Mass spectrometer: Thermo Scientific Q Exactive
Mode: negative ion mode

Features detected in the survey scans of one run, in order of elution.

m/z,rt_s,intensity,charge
145.062,804,7.0e4,-
287.104,804,4.9e4,-
201.071,805,1.9e5,-
216.019,805,1.7e5,-
400.131,805,1.6e5,1
281.073,805,1.4e5,-
190.037,805,1.4e5,-
275.056,805,1.3e5,-
398.123,805,1.2e5,-
341.094,805,1.2e5,-
140.964,805,9.2e4,-
394.114,805,8.9e4,-
317.130,805,7.3e4,-
302.119,805,6.2e4,-
178.006,805,5.7e4,-
286.042,805,5.4e4,-
425.123,805,5.3e4,-
188.056,805,4.9e4,-
171.958,805,4.7e4,-
148.906,805,4.6e4,-
482.134,805,4.6e4,-
275.065,805,4.6e4,-
74.988,805,4.5e4,-
416.096,805,4.4e4,-
147.946,807,2.3e5,-
385.131,807,1.7e5,-
303.131,807,1.5e5,-
208.934,807,1.5e5,-
294.013,807,1.1e5,-
149.944,807,1.1e5,-
237.109,807,1.0e5,-
376.110,807,9.8e4,-
127.897,808,3.8e5,-
304.053,808,1.4e5,-
319.100,808,1.2e5,-
349.119,808,6.1e4,-
441.193,808,5.7e4,-
144.066,808,4.9e4,-
335.062,808,4.5e4,-
162.068,810,1.3e5,-
285.120,810,1.3e5,-
338.004,810,1.2e5,-
146.908,810,1.1e5,-
305.079,811,2.9e5,1
215.837,811,2.7e5,-
249.016,811,1.7e5,-
246.042,811,1.4e5,-
119.048,811,1.3e5,-
350.122,811,1.2e5,-
217.836,811,1.0e5,-
316.052,811,7.4e4,-
214.833,811,7.2e4,-
446.119,811,5.1e4,-
201.057,811,5.0e4,-
237.950,811,4.8e4,-
224.803,811,4.5e4,-
427.164,811,4.3e4,-
77.015,813,2.5e5,-
134.047,813,1.9e5,-
293.016,813,1.3e5,1
260.094,813,1.2e5,-
247.990,813,1.2e5,-
212.835,813,9.8e4,-
221.031,813,9.0e4,-
369.993,813,6.6e4,-
422.113,813,5.4e4,-
92.975,814,2.6e5,-
214.039,814,8.5e4,-
99.009,814,7.2e4,-
256.086,814,6.5e4,-
210.931,814,5.5e4,-
101.024,815,2.5e5,-
160.025,815,1.5e5,-
116.035,815,6.8e4,-
232.925,815,6.8e4,-
182.009,815,6.4e4,-
332.111,815,5.8e4,-
74.045,817,1.4e5,-
232.979,817,1.0e5,-
127.040,817,6.1e4,-
195.089,818,3.5e5,1
404.104,818,1.7e5,-
250.981,818,1.0e5,-
159.023,818,8.8e4,-
147.030,818,5.4e4,-
460.167,818,5.3e4,-
118.010,820,3.6e5,-
196.994,820,3.0e5,-
154.947,820,2.6e5,-
334.177,820,2.2e5,1
122.025,820,9.0e4,-
356.171,820,7.2e4,-
156.028,820,7.0e4,-
472.207,820,6.9e4,-
205.867,820,4.5e4,-
286.102,821,1.2e5,-
227.065,821,8.4e4,-
141.071,821,7.2e4,-
203.869,821,4.3e4,-
272.108,823,3.8e5,-
242.098,823,1.6e5,-
230.039,823,6.1e4,-
287.086,823,4.8e4,-
309.068,823,4.6e4,-
128.035,824,3.0e5,1
102.056,824,2.1e5,-
94.972,824,1.0e5,-
127.051,824,9.5e4,-
168.028,824,6.9e4,-
245.075,825,4.1e5,-
77.015,827,2.2e5,-
462.114,827,1.7e5,1
279.000,827,8.2e4,-
267.057,827,4.7e4,-
105.032,827,4.4e4,-
320.047,828,2.8e5,-
290.119,828,2.6e5,-
100.933,828,1.9e5,-
389.126,828,5.7e4,-
161.994,828,5.7e4,-
111.020,830,1.4e5,-
143.071,830,1.3e5,-
116.889,830,1.2e5,-
194.993,830,9.6e4,-
194.820,830,9.2e4,-
140.964,830,7.5e4,-
134.845,830,5.6e4,-
189.013,831,3.9e5,-
316.116,831,1.5e5,-
231.060,833,4.3e5,-
186.038,833,3.6e5,1
285.001,833,2.0e5,-
214.049,833,1.1e5,-
193.911,833,9.2e4,-
202.003,833,8.4e4,-
76.012,833,7.1e4,-
144.028,833,6.5e4,-
355.978,833,6.2e4,-
279.997,833,5.6e4,-
174.934,833,5.3e4,-
268.041,833,5.2e4,-
253.042,833,4.6e4,-
322.175,833,4.3e4,-
314.930,834,3.9e5,1
104.069,834,1.9e5,-
104.001,834,1.6e5,-
116.968,834,1.4e5,-
458.192,834,9.8e4,-
262.024,834,8.6e4,-
208.020,834,8.4e4,-
356.977,834,7.4e4,-
415.141,834,7.0e4,-
471.085,834,5.9e4,-
290.894,834,5.7e4,-
186.026,834,5.1e4,-
159.993,834,4.9e4,-
344.028,834,4.3e4,-
246.047,834,4.3e4,-
237.953,835,4.4e5,1
196.902,835,3.5e5,-
234.958,835,1.4e5,-
350.860,835,1.2e5,-
161.913,837,4.6e5,-
116.921,837,2.4e5,-
223.984,837,2.3e5,-
196.904,837,2.3e5,-
218.942,837,2.2e5,-
116.888,837,1.6e5,-
274.880,837,1.5e5,-
100.926,837,1.2e5,-
113.926,837,1.2e5,-
270.889,837,1.1e5,-
176.895,837,1.1e5,-
238.000,837,1.1e5,-
134.844,837,9.7e4,-
177.903,837,8.3e4,-
203.056,837,6.0e4,-
336.859,838,2.7e5,-
166.014,838,1.7e5,-
456.808,838,8.0e4,-
178.844,838,5.6e4,-
74.988,838,4.7e4,-
88.988,840,3.1e5,-
314.877,840,3.1e5,-
178.963,840,2.4e5,-
330.842,840,2.3e5,-
218.905,840,1.3e5,-
412.844,840,8.7e4,-
178.950,840,7.9e4,-
314.865,840,7.2e4,-
171.910,840,6.7e4,-
181.878,840,6.6e4,-
450.791,840,6.4e4,-
251.867,840,5.6e4,-
470.897,840,5.5e4,-
316.873,840,4.5e4,-
198.927,840,4.5e4,-
180.890,840,4.4e4,-
129.056,841,4.5e5,-
276.842,841,3.2e5,-
254.894,841,3.1e5,-
77.015,841,2.6e5,-
118.942,841,2.2e5,-
176.917,841,2.1e5,-
292.895,841,2.1e5,-
236.883,841,1.7e5,-
180.883,841,1.7e5,-
175.937,841,1.6e5,-
254.949,841,1.6e5,-
274.862,841,1.2e5,-
122.025,841,1.0e5,-
98.987,841,8.4e4,-
198.919,841,7.1e4,-
100.004,841,7.0e4,-
177.888,841,6.5e4,-
143.915,842,3.4e5,-
85.999,842,1.2e5,-
134.944,842,1.1e5,-
352.824,842,4.6e4,-
194.891,844,2.6e5,-
116.969,844,1.6e5,-
134.945,844,1.1e5,-
176.933,844,8.1e4,-
117.056,844,7.7e4,-
104.002,844,5.6e4,-
129.019,844,4.8e4,-
140.964,844,4.6e4,-
350.172,844,4.4e4,-
224.836,844,4.2e4,-
320.827,845,2.9e5,-
270.925,845,2.8e5,-
318.827,845,2.0e5,-
312.855,845,1.8e5,-
314.829,845,1.8e5,-
317.828,845,1.7e5,-
451.116,845,1.7e5,-
322.829,845,1.1e5,-
319.828,845,1.1e5,-
316.827,845,1.1e5,-
173.009,845,9.9e4,-
227.830,845,6.7e4,-
180.842,845,5.5e4,-
132.900,847,4.4e5,-
273.883,847,4.1e5,-
217.854,847,3.7e5,-
118.927,847,3.5e5,-
218.942,847,3.5e5,-
240.871,847,3.4e5,-
314.930,847,3.4e5,-
274.879,847,2.4e5,-
232.883,847,2.3e5,-
237.871,847,2.2e5,-
196.904,847,2.2e5,-
238.870,847,2.1e5,-
234.872,847,2.1e5,-
133.014,847,1.8e5,-
214.859,847,1.5e5,-
239.871,847,1.2e5,-
242.873,847,1.1e5,-
138.890,847,7.8e4,-
132.030,847,6.4e4,-
177.903,847,6.2e4,-
97.931,847,4.7e4,-
318.866,847,4.4e4,-
237.953,848,4.0e5,1
132.923,848,2.4e5,-
162.893,848,2.3e5,-
278.000,848,2.0e5,-
159.971,848,1.9e5,-
160.892,848,1.6e5,-
159.894,848,1.5e5,-
156.895,848,1.5e5,-
248.072,848,1.4e5,-
234.958,848,1.3e5,-
285.001,848,1.2e5,-
100.933,848,1.2e5,-
176.895,848,1.0e5,-
164.895,848,9.1e4,-
161.894,848,9.0e4,-
158.893,848,7.7e4,-
113.926,848,6.2e4,-
204.904,848,4.8e4,-
118.900,848,4.5e4,-
278.981,850,3.9e5,1
242.052,850,1.8e5,-
159.023,850,9.5e4,-
245.075,850,5.4e4,-
200.023,850,4.8e4,-
134.916,850,4.6e4,-
290.119,851,2.7e5,-
286.177,851,2.4e5,1
304.134,851,2.2e5,-
215.033,851,9.8e4,-
194.937,851,9.3e4,-
158.993,851,8.6e4,-
359.125,851,7.1e4,-
161.045,852,2.9e5,-
261.049,852,1.7e5,-
275.065,852,5.4e4,-
204.987,854,1.9e5,-
247.034,854,1.3e5,-
219.002,854,1.2e5,-
125.024,854,7.1e4,-
248.973,854,7.1e4,-
277.033,854,5.9e4,-
128.045,854,5.7e4,-
337.054,854,5.0e4,-
407.089,855,1.2e5,-
160.001,855,4.2e4,-
198.897,857,1.6e5,-
314.980,857,1.0e5,-
280.043,857,7.1e4,-
157.019,857,6.2e4,-
239.968,857,5.9e4,-
216.028,858,3.8e5,-
394.859,858,2.4e5,-
412.167,858,1.5e5,-
229.093,858,1.3e5,-
238.859,858,9.7e4,-
328.890,858,7.1e4,-
330.870,858,6.4e4,-
214.905,858,6.2e4,-
434.794,858,6.2e4,-
292.828,858,5.7e4,-
510.143,858,5.4e4,-
160.937,858,4.6e4,-
236.861,859,4.6e5,-
511.147,859,3.0e5,-
132.946,859,2.6e5,-
451.126,859,2.5e5,-
174.934,859,1.8e5,-
159.939,859,1.6e5,-
492.836,859,1.0e5,-
159.965,859,9.2e4,-
172.001,859,8.4e4,-
472.207,859,8.2e4,-
548.898,859,6.3e4,-
157.930,859,6.0e4,-
196.926,859,5.5e4,-
337.945,859,5.0e4,-
171.957,859,4.9e4,-
212.957,861,4.7e5,1
408.911,861,4.6e5,1
450.922,861,3.6e5,-
350.869,861,2.7e5,-
490.857,861,2.3e5,-
452.901,861,2.3e5,-
296.882,861,2.2e5,-
352.146,861,1.5e5,-
458.192,861,1.3e5,-
506.888,861,1.2e5,-
609.124,861,1.2e5,-
452.920,861,1.2e5,-
588.834,861,1.0e5,-
160.968,861,9.6e4,-
550.877,861,9.5e4,-
454.899,861,6.5e4,-
299.002,861,6.3e4,-
229.009,861,6.3e4,-
335.138,861,5.8e4,-
494.834,861,5.6e4,-
590.813,861,5.5e4,-
549.102,861,5.3e4,-
95.986,861,5.1e4,-
298.880,861,4.9e4,-
450.123,861,4.8e4,-
508.886,861,4.6e4,-
256.947,862,2.9e5,-
192.957,862,2.9e5,-
334.838,862,2.3e5,-
354.924,862,1.7e5,-
112.985,862,1.2e5,-
432.815,862,9.4e4,-
388.912,862,9.0e4,-
143.970,862,8.6e4,-
492.855,862,8.5e4,-
448.846,862,8.3e4,-
336.836,862,7.1e4,-
396.857,862,6.5e4,-
396.838,862,6.1e4,-
336.817,862,5.7e4,-
230.913,862,5.5e4,-
116.035,862,5.5e4,-
97.977,862,5.0e4,-
686.811,862,5.0e4,-
494.815,862,4.9e4,-
106.041,862,4.7e4,-
376.906,862,4.7e4,-
121.014,862,4.6e4,-
272.969,862,4.4e4,-
299.989,862,4.2e4,-
298.861,862,4.2e4,-
374.949,864,1.5e5,-
290.935,864,1.4e5,-
336.971,864,7.3e4,-
203.991,864,6.6e4,-
139.975,864,6.5e4,-
143.978,864,5.3e4,-
159.998,864,5.0e4,-
454.880,864,4.7e4,-
